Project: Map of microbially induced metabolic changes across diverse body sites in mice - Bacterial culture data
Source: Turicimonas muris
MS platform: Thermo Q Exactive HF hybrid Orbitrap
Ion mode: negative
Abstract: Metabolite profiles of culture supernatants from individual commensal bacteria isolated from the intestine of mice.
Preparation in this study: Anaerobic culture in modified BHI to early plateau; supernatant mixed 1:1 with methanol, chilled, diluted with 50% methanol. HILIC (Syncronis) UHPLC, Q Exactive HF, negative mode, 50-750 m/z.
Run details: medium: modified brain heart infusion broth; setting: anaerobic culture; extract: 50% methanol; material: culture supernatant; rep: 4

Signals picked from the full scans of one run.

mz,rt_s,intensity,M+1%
462.732,410,1.2e4,-
426.828,410,1.2e4,-
472.761,410,1.1e4,-
499.145,410,1.1e4,-
141.967,410,9.9e3,-
104.973,410,9.2e3,-
366.799,410,8.4e3,-
356.844,411,5.4e4,-
312.863,411,5.4e4,-
290.854,411,5.0e4,-
188.045,411,4.6e4,-
441.186,411,4.2e4,21
314.860,411,3.6e4,-
296.064,411,3.3e4,-
61.988,411,3.2e4,-
422.834,411,3.1e4,-
414.803,411,2.8e4,-
318.119,411,2.8e4,-
372.818,411,2.1e4,-
325.064,411,1.7e4,-
482.790,411,1.4e4,-
190.042,411,1.3e4,-
459.993,411,9.2e3,-
324.019,411,8.5e3,-
351.107,411,7.7e3,-
279.108,411,7.6e4,15
225.060,411,6.2e4,-
283.162,411,6.1e4,-
293.149,411,5.3e4,19
424.831,411,3.3e4,-
227.139,411,2.7e4,-
146.982,411,2.4e4,-
179.055,411,2.2e4,-
390.059,411,1.9e4,-
229.155,411,1.4e4,-
480.793,411,1.3e4,-
298.061,411,1.3e4,-
306.844,411,1.0e4,-
415.200,411,9.9e3,-
550.777,411,8.7e3,-
